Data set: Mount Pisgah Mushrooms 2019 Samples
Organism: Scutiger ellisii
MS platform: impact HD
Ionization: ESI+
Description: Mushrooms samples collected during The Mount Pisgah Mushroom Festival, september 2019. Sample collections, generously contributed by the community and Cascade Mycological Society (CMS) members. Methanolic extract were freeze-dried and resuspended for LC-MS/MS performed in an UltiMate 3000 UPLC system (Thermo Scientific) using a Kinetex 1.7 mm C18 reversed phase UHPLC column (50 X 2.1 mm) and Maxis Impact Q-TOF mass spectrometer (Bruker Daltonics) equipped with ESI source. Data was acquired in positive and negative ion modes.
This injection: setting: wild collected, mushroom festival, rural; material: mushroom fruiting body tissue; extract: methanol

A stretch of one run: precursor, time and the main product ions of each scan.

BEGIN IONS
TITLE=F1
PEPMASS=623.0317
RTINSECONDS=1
623.0323 100
558.0149 27
541.0076 12
540.0040 73
477.9857 26
475.9889 19
455.9841 13
413.9713 11
393.9636 18
331.9435 11
END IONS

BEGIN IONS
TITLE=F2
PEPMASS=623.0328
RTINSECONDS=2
623.0319 100
558.0138 27
541.0039 8
540.0032 82
477.9861 29
475.9888 17
455.9832 17
415.9665 14
413.9691 9
393.9632 18
END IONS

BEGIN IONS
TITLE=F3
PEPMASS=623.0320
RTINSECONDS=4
623.0317 100
558.0148 28
541.0075 10
540.0032 92
477.9847 30
475.9899 22
455.9821 13
415.9648 14
413.9688 12
393.9640 17
END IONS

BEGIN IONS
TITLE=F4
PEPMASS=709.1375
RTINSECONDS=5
623.0256 16
622.0270 100
540.0190 3
88.0862 10
END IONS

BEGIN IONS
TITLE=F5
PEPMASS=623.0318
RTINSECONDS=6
623.0311 100
558.0164 31
540.0042 81
477.9841 33
475.9865 17
455.9846 13
415.9654 11
413.9713 13
393.9648 16
331.9446 10
END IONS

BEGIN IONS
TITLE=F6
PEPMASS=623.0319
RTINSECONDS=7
623.0324 100
558.0157 28
540.0046 92
477.9852 35
475.9884 19
455.9816 16
415.9646 12
413.9679 14
393.9638 18
331.9445 10
END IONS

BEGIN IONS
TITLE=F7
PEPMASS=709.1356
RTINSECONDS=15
386.7333 8
348.7762 16
330.7663 7
296.0533 19
237.0642 5
236.0652 45
221.0260 16
214.8341 18
212.8351 100
174.8774 7
END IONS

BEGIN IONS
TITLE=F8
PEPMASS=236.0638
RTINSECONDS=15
236.0634 14
192.0700 3
178.0518 4
177.0464 48
164.0196 6
163.0253 7
162.0219 100
148.9896 60
117.0784 7
98.0367 3
END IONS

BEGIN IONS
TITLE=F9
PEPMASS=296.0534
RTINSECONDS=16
296.0527 6
259.1160 4
236.9765 25
171.0562 8
161.9751 16
117.9817 6
105.0849 8
104.0815 100
86.0692 25
71.0433 4
END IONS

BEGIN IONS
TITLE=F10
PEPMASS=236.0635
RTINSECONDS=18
236.0625 13
218.0838 7
200.0724 5
182.0621 5
177.0463 49
164.0213 6
163.0252 4
162.0218 100
148.9894 49
117.0780 5
END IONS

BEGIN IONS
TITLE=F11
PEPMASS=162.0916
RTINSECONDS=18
162.0910 100
104.0161 3
103.0683 3
103.0127 98
102.0655 90
86.0034 2
85.0006 54
END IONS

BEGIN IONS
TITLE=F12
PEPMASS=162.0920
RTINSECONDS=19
162.0920 100
104.0175 6
103.0677 5
103.0135 79
102.0659 87
98.0331 6
86.0042 4
85.0012 53
84.0170 3
60.0514 4
END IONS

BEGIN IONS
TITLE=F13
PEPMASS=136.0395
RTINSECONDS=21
136.0393 45
120.0140 6
119.0112 100
110.0102 11
109.0257 4
107.0240 4
94.0131 9
91.9977 18
91.0277 4
82.0124 3
END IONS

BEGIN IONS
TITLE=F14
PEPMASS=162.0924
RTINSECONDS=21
162.0923 100
123.0195 22
119.0251 24
105.0211 17
103.0132 73
102.0664 88
95.0230 71
91.0272 33
85.0016 52
77.0103 21
END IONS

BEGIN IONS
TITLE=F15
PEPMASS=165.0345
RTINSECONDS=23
139.0284 16
123.0202 31
120.0315 8
119.0244 33
105.0188 31
103.0280 9
96.0256 9
95.0231 100
91.0278 38
77.0104 29
END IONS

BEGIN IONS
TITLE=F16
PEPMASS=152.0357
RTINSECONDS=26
152.0350 24
136.0099 9
135.9915 19
135.0080 100
134.0226 4
128.0229 3
110.0105 40
107.0105 8
92.9826 3
82.0128 2
END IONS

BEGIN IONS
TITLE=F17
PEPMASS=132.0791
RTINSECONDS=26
93.0316 4
87.0720 12
86.0693 100
73.0386 5
70.0378 4
69.0392 4
END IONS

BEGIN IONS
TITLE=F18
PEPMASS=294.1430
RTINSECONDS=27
276.1308 22
258.1200 47
231.1265 9
230.1234 100
212.1115 35
161.0482 21
143.0366 11
128.0840 9
112.0152 8
86.0692 10
END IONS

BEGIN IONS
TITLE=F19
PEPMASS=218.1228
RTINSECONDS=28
218.1234 4
159.0453 3
144.0808 9
129.0558 2
116.0462 4
99.0178 20
86.0041 4
85.0009 100
84.0524 3
72.0515 15
END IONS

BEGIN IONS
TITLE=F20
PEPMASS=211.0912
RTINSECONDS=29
209.1120 3
152.0497 62
151.0649 6
146.0401 2
140.0488 7
135.0415 6
134.0375 100
124.0516 11
123.0426 2
80.0223 2
END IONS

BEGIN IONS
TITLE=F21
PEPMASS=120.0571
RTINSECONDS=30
120.0569 10
118.0415 10
105.0195 36
104.0320 12
103.0287 100
102.0227 7
95.0223 16
91.0276 44
78.0146 5
77.0104 50
END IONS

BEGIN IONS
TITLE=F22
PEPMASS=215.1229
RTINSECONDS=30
138.0785 5
121.0518 5
116.0465 100
104.0834 9
94.0392 6
88.0853 7
86.0667 4
84.0537 5
72.0523 49
70.0359 30
END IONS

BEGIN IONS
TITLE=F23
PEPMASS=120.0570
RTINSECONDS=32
120.0565 20
118.0416 9
105.0196 39
104.0327 19
103.0290 100
102.0215 9
96.0261 5
95.0229 23
91.0278 54
77.0106 56
END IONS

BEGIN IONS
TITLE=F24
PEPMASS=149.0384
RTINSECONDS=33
105.0204 33
104.0304 13
103.0281 100
102.0206 10
95.0224 24
93.0427 10
91.0278 30
79.0249 23
78.0132 8
77.0091 58
END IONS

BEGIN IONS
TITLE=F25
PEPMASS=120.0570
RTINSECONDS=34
120.0577 18
118.0405 10
105.0195 38
104.0321 15
103.0287 100
95.0232 17
92.0320 7
91.0276 47
78.0140 7
77.0103 51
END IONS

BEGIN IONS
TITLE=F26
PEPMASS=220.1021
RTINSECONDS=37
202.0899 26
184.0778 24
142.0642 44
132.0789 15
124.0523 100
97.9979 56
96.0548 15
95.0225 31
90.0279 36
86.0690 39
END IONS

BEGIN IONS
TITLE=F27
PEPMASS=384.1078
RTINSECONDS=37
384.1079 4
253.0614 10
252.0587 100
234.0472 15
220.1027 7
206.0503 11
192.0335 13
188.0382 10
162.0573 19
136.0394 11
END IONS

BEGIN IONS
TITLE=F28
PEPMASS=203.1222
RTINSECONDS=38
186.0946 17
157.1111 6
156.1181 18
132.0795 35
130.0270 20
97.9963 8
86.0694 100
85.0006 21
84.0173 60
77.0107 6
END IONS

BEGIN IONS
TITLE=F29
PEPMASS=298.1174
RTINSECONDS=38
280.1037 13
262.0938 41
234.0970 100
216.0859 24
156.0596 22
144.0583 26
132.0579 39
131.0337 27
130.0425 23
120.0569 45
END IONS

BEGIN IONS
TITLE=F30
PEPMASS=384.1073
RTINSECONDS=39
384.1072 3
253.0612 10
252.0584 100
234.0465 14
206.0499 10
192.0335 11
188.0384 11
162.0570 21
136.0392 10
END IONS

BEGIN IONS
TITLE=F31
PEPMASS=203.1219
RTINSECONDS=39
186.0944 12
156.1169 23
142.0629 12
141.0809 6
132.0782 34
130.0268 38
86.0694 100
85.0011 25
84.0161 51
72.0509 6
END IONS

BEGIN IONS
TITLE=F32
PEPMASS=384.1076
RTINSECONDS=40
384.1081 4
253.0607 9
252.0586 100
234.0471 14
206.0501 10
192.0336 13
188.0388 12
163.0603 2
162.0574 24
136.0395 12
END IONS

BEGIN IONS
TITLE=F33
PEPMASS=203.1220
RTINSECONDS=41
156.1168 7
132.0795 28
130.0290 4
124.0511 7
110.9520 4
97.9969 4
86.0695 100
85.0020 10
84.0163 11
72.0512 4
END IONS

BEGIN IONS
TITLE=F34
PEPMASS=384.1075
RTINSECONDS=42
384.1068 3
253.0614 10
252.0585 100
234.0467 15
206.0501 11
192.0338 13
188.0383 12
162.0569 20
136.0392 13
END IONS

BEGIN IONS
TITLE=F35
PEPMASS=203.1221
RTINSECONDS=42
139.0265 6
132.0791 44
125.0021 4
110.9496 4
97.0135 5
95.0234 6
93.0438 5
87.0728 12
86.0691 100
84.0165 6
END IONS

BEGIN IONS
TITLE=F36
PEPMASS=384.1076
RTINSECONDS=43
384.1071 3
279.1569 2
253.0612 10
252.0587 100
234.0469 15
206.0506 10
192.0337 14
188.0385 14
162.0575 23
136.0394 14
END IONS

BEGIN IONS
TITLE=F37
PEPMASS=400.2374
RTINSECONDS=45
357.2475 7
356.2449 34
338.2341 15
298.1720 12
297.1690 100
280.1613 6
279.1581 34
121.0786 4
113.0465 6
95.0343 43
END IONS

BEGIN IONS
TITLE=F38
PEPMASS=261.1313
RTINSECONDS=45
214.1264 26
197.1114 21
196.1144 9
154.0673 9
140.0499 11
132.0791 41
128.0474 9
102.0302 20
86.0693 45
84.0169 100
END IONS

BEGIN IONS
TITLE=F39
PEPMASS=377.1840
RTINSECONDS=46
359.1729 7
341.1598 27
293.1378 35
217.1097 16
216.1069 100
215.1230 9
198.0953 17
180.0840 11
150.0700 19
116.0460 11
END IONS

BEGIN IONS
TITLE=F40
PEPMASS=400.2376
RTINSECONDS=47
357.2489 4
356.2451 35
339.2362 3
338.2335 13
298.1726 16
297.1697 100
280.1601 4
279.1578 34
113.0464 5
95.0343 39
END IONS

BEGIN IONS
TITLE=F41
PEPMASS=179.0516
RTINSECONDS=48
137.0373 57
133.0422 35
109.0397 100
107.0243 11
105.0211 18
103.0302 12
95.0207 16
94.0151 56
91.0282 13
77.0098 18
END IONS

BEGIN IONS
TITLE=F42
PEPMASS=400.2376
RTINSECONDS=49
357.2492 5
356.2448 43
338.2346 15
313.1665 4
298.1732 15
297.1693 100
280.1602 6
279.1577 35
113.0468 7
95.0344 39
END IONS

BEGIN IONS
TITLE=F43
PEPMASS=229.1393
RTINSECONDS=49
173.0614 7
144.0801 9
127.0086 6
116.0460 67
86.0692 62
86.0053 4
85.0011 100
84.0530 3
84.0165 4
70.0355 27
END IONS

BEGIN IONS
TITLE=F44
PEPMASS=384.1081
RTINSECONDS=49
338.2346 28
280.1594 16
279.1580 100
252.0590 38
234.0484 6
188.0388 8
162.0575 10
136.0398 7
113.0457 7
95.0340 41
END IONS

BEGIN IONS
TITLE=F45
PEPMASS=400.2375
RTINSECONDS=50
357.2478 7
356.2456 42
338.2337 15
313.1653 4
298.1721 16
297.1689 100
280.1604 5
279.1578 39
113.0459 8
95.0341 47
END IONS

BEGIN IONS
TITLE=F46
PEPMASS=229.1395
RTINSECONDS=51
156.0614 3
127.0087 4
117.0506 9
116.0469 100
87.0740 4
86.0696 69
85.0010 36
72.0517 6
70.0357 44
69.0411 11
END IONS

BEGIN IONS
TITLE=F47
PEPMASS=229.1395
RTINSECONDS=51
156.0618 3
128.0116 3
127.0081 8
117.0468 3
116.0463 100
86.0687 85
85.0013 11
72.0521 15
70.0361 59
69.0403 5
END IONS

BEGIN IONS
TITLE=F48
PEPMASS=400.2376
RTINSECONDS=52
357.2482 7
356.2448 39
338.2338 13
313.1636 3
298.1729 15
297.1692 100
280.1609 5
279.1577 33
113.0469 7
95.0341 40
END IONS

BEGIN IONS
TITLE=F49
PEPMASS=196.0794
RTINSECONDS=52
150.0701 75
137.0375 100
135.0444 29
133.0424 49
121.0402 49
119.0482 17
118.0409 50
109.0402 82
94.0148 26
91.0272 25
END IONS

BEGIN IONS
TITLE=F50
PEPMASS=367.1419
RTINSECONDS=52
332.1024 28
258.0995 16
229.0823 32
189.0561 13
188.0525 100
156.0600 33
146.0388 61
144.0585 27
132.0582 17
130.0424 27
END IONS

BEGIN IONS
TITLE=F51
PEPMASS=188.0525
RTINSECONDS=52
170.0406 12
146.0384 33
144.0584 28
143.0513 69
142.0435 24
119.0440 7
118.0412 100
117.0338 16
115.0299 37
91.0275 20
END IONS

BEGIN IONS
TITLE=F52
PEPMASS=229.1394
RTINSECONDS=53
183.0723 2
156.0623 3
127.0102 5
117.0489 3
116.0465 100
86.0694 74
85.0018 3
72.0520 15
70.0358 33
69.0404 6
END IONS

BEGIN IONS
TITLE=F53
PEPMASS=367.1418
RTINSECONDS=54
332.1023 30
258.0988 14
229.0817 35
218.0500 14
188.0524 100
168.0610 16
156.0593 35
146.0384 66
144.0594 34
130.0417 24
END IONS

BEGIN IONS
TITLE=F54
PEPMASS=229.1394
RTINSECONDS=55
156.0610 2
127.0091 10
117.0502 3
116.0463 100
87.0723 3
86.0691 57
72.0520 14
70.0359 23
69.0408 8
END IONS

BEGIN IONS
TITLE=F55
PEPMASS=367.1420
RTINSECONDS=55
332.1028 30
229.0827 37
188.0521 100
183.0728 23
168.0624 19
156.0595 31
146.0386 72
144.0592 34
132.0585 20
130.0419 29
END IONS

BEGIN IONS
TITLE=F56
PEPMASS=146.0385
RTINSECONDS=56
144.0584 45
143.0509 38
127.0293 5
118.0410 55
117.0337 70
116.0311 9
115.0294 18
92.0293 8
91.0276 100
90.0183 6
END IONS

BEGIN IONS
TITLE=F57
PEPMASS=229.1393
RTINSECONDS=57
127.0085 12
117.0492 3
116.0466 100
86.0692 70
84.0180 2
72.0520 15
70.0363 33
69.0393 5
END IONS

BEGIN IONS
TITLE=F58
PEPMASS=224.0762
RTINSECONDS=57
178.0670 21
165.0350 11
147.0228 11
136.0533 100
123.0205 37
120.0571 43
119.0251 42
103.0287 7
95.0227 8
91.0276 31
END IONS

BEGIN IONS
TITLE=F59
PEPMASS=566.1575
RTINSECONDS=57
523.1695 17
522.1651 50
462.1435 14
404.0700 11
403.0675 43
375.0738 11
296.0518 12
295.0487 73
185.0794 14
127.0092 100
END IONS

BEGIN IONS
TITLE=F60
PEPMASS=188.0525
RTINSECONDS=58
170.0405 9
146.0387 28
144.0582 21
143.0512 67
142.0431 24
119.0442 8
118.0411 100
117.0340 16
115.0298 35
91.0277 19
END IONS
